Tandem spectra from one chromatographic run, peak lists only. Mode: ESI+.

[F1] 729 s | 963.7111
strong (>30%): 963.708
weak (<5%): 953.872 628.039 561.377 497.600 411.806 367.360 323.257 295.162 254.888 154.875 149.934 97.088 81.963

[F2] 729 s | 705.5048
strong (>30%): 523.299 443.333
medium (5-30%): 705.509 524.302 444.337 323.086
weak (<5%): 505.290 474.377 466.314 425.323 381.296 341.096 144.100 100.111

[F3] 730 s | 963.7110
strong (>30%): 963.707
weak (<5%): 663.080 351.801 323.257 280.884 261.200 234.792 195.905 195.889 177.894 152.023 121.925 118.855 77.107

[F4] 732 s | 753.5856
strong (>30%): 753.582

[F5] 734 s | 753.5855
strong (>30%): 753.582
weak (<5%): 496.356 236.148

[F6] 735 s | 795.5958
strong (>30%): 795.593
weak (<5%): 652.478 651.470 612.356 611.344 596.412 595.418 532.388 531.386 412.140 411.136 227.200 164.962 69.061

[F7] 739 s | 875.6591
strong (>30%): 875.655
medium (5-30%): 603.219
weak (<5%): 793.570 636.801 601.207 588.197 575.180 329.027 319.163 297.369 280.834 270.985 181.987 121.014

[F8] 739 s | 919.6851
strong (>30%): 919.681
weak (<5%): 910.697 740.908 684.349 553.000 501.222 456.419 388.036 364.746 283.262 152.843 140.017 109.879 62.018

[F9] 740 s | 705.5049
strong (>30%): 523.299 443.333
medium (5-30%): 705.496 524.301 323.085
weak (<5%): 505.289 474.378 453.218 447.351 446.346 444.336 381.294 341.097 236.147

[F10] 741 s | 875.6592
strong (>30%): 875.655
weak (<5%): 603.219 601.201 575.191 329.029 319.165 270.985

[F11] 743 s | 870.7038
strong (>30%): 309.278 307.262
medium (5-30%): 310.281 308.266
weak (<5%): 289.253 151.148 137.132 123.117 121.101 109.101 95.085 81.069

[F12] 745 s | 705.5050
strong (>30%): 523.299 443.333 323.086
medium (5-30%): 705.499 524.303 446.346 312.297 311.294 228.203 227.200
weak (<5%): 444.336 381.296 341.095 236.149

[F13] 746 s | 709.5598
strong (>30%): 709.557
weak (<5%): 708.586

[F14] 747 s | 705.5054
strong (>30%): 705.498 523.299 443.333
medium (5-30%): 524.303 446.345 323.086 312.297 311.294 228.203 227.200
weak (<5%): 447.350 444.337 381.296 236.149

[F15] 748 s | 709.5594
strong (>30%): 709.557

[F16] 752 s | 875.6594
strong (>30%): 875.656
weak (<5%): 550.928 477.725 385.826 353.181 332.381 296.015 250.103 180.856 149.955 123.080 101.979

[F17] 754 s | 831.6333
strong (>30%): 831.630
weak (<5%): 774.555 711.503 676.031 549.366 352.210 327.279 307.263 134.831 132.131

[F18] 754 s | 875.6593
strong (>30%): 875.655
weak (<5%): 754.731 632.183 419.225 337.088 310.245 252.069 244.201 108.046 89.974 70.042

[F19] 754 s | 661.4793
strong (>30%): 479.273
medium (5-30%): 661.476 399.307 279.060
weak (<5%): 337.274

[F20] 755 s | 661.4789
strong (>30%): 479.273
medium (5-30%): 661.473 399.307 279.059
weak (<5%): 625.478

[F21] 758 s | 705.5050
strong (>30%): 523.299 443.333
medium (5-30%): 323.086
weak (<5%): 579.353 524.302 505.286 494.344 453.219 447.345 446.346 444.333 381.297 327.076 236.149

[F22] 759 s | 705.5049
strong (>30%): 523.299 443.333
medium (5-30%): 446.346 323.085
weak (<5%): 579.356 524.302 495.347 494.345 453.217 447.351 444.333 381.294 327.076 236.148

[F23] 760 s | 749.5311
strong (>30%): 749.525 567.325 487.359 367.112
medium (5-30%): 549.317 241.216
weak (<5%): 552.040 443.333 425.321 308.238 288.748 242.218 227.199 185.127

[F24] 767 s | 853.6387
strong (>30%): 853.634
weak (<5%): 621.803 590.988 531.298 511.390 411.880 320.084 304.285 301.809 205.953 190.004 84.101 67.049 53.046

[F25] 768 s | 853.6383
strong (>30%): 853.635
weak (<5%): 474.655 466.549 405.686 399.069 338.844 331.908 245.930 227.138 125.878 108.103 64.929 58.984

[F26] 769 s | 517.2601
strong (>30%): 517.259
weak (<5%): 488.220 263.256 262.252

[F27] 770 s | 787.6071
strong (>30%): 787.602
weak (<5%): 655.511 633.152 562.449 558.371 497.762 486.381 460.680 389.179 383.192 198.973 192.123 126.099 104.107

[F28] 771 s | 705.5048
strong (>30%): 705.495 523.299 443.333
medium (5-30%): 453.218 323.086
weak (<5%): 579.357 505.292 447.352 446.348 425.324 381.296 341.097 327.076 236.147

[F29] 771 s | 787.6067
strong (>30%): 787.603
weak (<5%): 644.628 562.452 561.445 486.379 476.530 465.142 458.346 447.730 376.698 326.235 296.974 192.123 104.107

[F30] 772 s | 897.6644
strong (>30%): 897.661
medium (5-30%): 338.311 337.309 305.245
weak (<5%): 864.723 864.558 697.473 667.619 659.911 555.216 489.189 307.787 306.250 261.755

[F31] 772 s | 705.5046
strong (>30%): 523.299 443.333
medium (5-30%): 453.217 327.077 323.085
weak (<5%): 579.355 524.300 505.289 447.350 446.347 419.323 381.297 341.096 236.148

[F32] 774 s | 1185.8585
strong (>30%): 1185.852
medium (5-30%): 821.627
weak (<5%): 1112.483 1046.013 857.539 738.981 720.215 704.924 660.909 482.845 418.156 316.671 211.224 69.890

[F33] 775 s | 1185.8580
strong (>30%): 1185.853
weak (<5%): 1081.109 1060.249 497.018 419.173 397.992 220.021 197.067 175.813 165.809 162.196 135.053 81.931 52.924

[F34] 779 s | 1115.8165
strong (>30%): 1115.810
weak (<5%): 955.923 646.562 623.143 617.087 600.971 575.851 497.192 351.894 311.102 255.900 116.064 110.069 73.941

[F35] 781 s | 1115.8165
strong (>30%): 1115.809
weak (<5%): 984.265 930.245 898.841 829.008 813.375 748.935 626.510 556.922 506.405 469.041 426.077 88.098 65.938

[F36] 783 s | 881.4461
strong (>30%): 605.234 604.222 603.219 270.985
medium (5-30%): 619.439 606.237 329.027 323.195 321.179 288.995 227.200
weak (<5%): 699.395 324.198 255.232

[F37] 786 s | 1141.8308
strong (>30%): 1141.826
weak (<5%): 688.919 685.738 606.936 599.094 582.580 573.365 546.469 498.110 462.468 281.294 196.020 152.125 113.879

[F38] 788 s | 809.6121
strong (>30%): 809.608
weak (<5%): 667.348 569.026 525.463 347.971 115.095 103.864

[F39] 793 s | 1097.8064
strong (>30%): 1097.800
weak (<5%): 975.596 905.450 818.777 655.411 518.356 499.326 471.403 436.443 368.334 307.678 271.130 204.068 159.882

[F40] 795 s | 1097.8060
strong (>30%): 1097.800
weak (<5%): 919.543 517.632 419.097 356.863 124.953

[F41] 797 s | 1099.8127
strong (>30%): 1099.805
medium (5-30%): 1097.798
weak (<5%): 1083.878 1000.668 782.819 625.634 542.217 503.481 494.404 437.679

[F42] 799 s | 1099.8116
strong (>30%): 1099.806
weak (<5%): 747.314 743.018 670.548 670.132 645.513 581.759 281.163 238.856 206.862 95.062 90.979 84.892 81.879

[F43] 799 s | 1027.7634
strong (>30%): 1027.758
weak (<5%): 821.555 753.119 667.944 638.732 497.873 432.887 385.699 366.391 339.323 290.728 288.115 146.856 102.849

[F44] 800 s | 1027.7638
strong (>30%): 1027.759
weak (<5%): 677.886 557.980 541.643 404.090 377.764 377.236 278.048 224.241 220.217 189.800 143.156 71.011 59.948

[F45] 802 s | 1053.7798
strong (>30%): 1053.775
weak (<5%): 941.734 742.458 627.682 592.357 470.682 379.168 312.048 290.711 227.053 171.835 144.958 64.917 59.964

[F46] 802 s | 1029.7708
strong (>30%): 1029.765
weak (<5%): 888.619 595.402 579.298 509.237 331.087 273.869 208.775 170.179 131.938 125.152 107.135 102.963 83.037

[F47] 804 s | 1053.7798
strong (>30%): 1053.775
weak (<5%): 704.674 682.024 633.062 632.444 460.509 384.676 382.843 315.810 274.055 207.991 167.913 164.842 120.075

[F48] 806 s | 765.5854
strong (>30%): 765.583
weak (<5%): 339.348 274.292 249.723 199.840 198.973 195.002 125.878 89.000

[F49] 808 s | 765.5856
strong (>30%): 765.582
weak (<5%): 496.297 198.973 195.003

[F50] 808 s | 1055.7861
strong (>30%): 1055.780 1053.774

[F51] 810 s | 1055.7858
strong (>30%): 1055.781
medium (5-30%): 1053.775

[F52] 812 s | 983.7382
strong (>30%): 983.733
weak (<5%): 749.039 736.411 674.361 561.431 450.986 407.841 378.977 297.905 100.904 89.939 59.962

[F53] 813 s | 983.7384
strong (>30%): 983.733
weak (<5%): 676.214 306.964 178.806 157.936 130.129

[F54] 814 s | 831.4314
strong (>30%): 831.426 603.219 556.222 555.219 299.061
medium (5-30%): 604.222 359.028 355.069 329.027 321.179 273.179 270.985 239.094 167.055

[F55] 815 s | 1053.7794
strong (>30%): 1053.775
weak (<5%): 1003.186 876.246 709.479 658.524 504.541 453.366 420.114 202.177 191.804 174.182 165.143 114.147 91.009

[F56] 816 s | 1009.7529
strong (>30%): 1009.749
weak (<5%): 971.329 649.995 443.984 406.242 294.872 279.844 269.838 169.117 165.205 149.191 137.098 119.023 61.950

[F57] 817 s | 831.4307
strong (>30%): 831.426 603.218 556.223 555.219
medium (5-30%): 604.222 329.027 321.179 273.179 270.985
weak (<5%): 355.069 322.183 299.061 288.994 239.095

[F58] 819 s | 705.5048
strong (>30%): 523.299 443.333 323.086
medium (5-30%): 579.357 453.218 327.077
weak (<5%): 637.422 524.303 505.288 463.314 419.324 381.295 85.100 71.084

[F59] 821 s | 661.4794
strong (>30%): 479.273
medium (5-30%): 419.323 399.307 279.060
weak (<5%): 489.352 480.273 337.272

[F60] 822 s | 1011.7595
strong (>30%): 1011.755 1009.749

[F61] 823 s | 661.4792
strong (>30%): 479.273
medium (5-30%): 419.323 399.307 279.060
weak (<5%): 489.353 480.277

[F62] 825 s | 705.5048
strong (>30%): 523.298 443.333 323.086
medium (5-30%): 637.424 579.359 453.216 327.077
weak (<5%): 505.285 476.048 425.320 419.320 381.294 85.101 71.085

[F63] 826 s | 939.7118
strong (>30%): 939.707
weak (<5%): 807.469 752.378 535.711 519.829 280.691 217.197 208.116 119.879 57.084

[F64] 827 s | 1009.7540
strong (>30%): 1009.748
weak (<5%): 929.307 863.898 815.271 632.207 342.023 237.795 204.924 161.984 152.097 137.065 116.969 67.094 51.898

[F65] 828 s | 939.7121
strong (>30%): 939.708
weak (<5%): 939.942 939.870

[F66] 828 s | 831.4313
strong (>30%): 831.426 603.219 555.219
medium (5-30%): 604.222 556.222 329.027 321.179 273.179 270.985
weak (<5%): 453.279 322.180 307.223 288.994 230.992

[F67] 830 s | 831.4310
strong (>30%): 831.426 603.218 555.219
medium (5-30%): 604.224 556.222 329.027 321.179 273.179 270.985
weak (<5%): 591.774 583.245 575.190 288.994 230.990

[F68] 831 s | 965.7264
strong (>30%): 965.722
weak (<5%): 677.450 562.532 492.669 483.656 473.696 468.410 362.972 236.766 196.130 172.139 106.869 97.062 76.053

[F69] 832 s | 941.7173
strong (>30%): 941.713
weak (<5%): 935.208 880.838 788.124 489.581 451.011 445.792 341.861 321.172 219.946 197.847 185.022 170.867 82.925

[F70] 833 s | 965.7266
strong (>30%): 965.723
weak (<5%): 965.969 965.888

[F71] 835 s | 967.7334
strong (>30%): 967.729 966.725
medium (5-30%): 966.889
weak (<5%): 967.891 966.972

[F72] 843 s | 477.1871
strong (>30%): 449.164
medium (5-30%): 477.185 472.180 454.169 436.157 431.154 411.126
weak (<5%): 429.140 414.899 395.134 385.022 384.975 319.366 141.947

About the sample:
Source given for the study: environmental samples
Mass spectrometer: LTQ Orbitrap Elite
Site: Imperial Beach
Setting: pier ocean water
Latitude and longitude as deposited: 32.58 N, 117.14 W
Material: seawater or river water
Extract: PPL solid-phase extraction
Method: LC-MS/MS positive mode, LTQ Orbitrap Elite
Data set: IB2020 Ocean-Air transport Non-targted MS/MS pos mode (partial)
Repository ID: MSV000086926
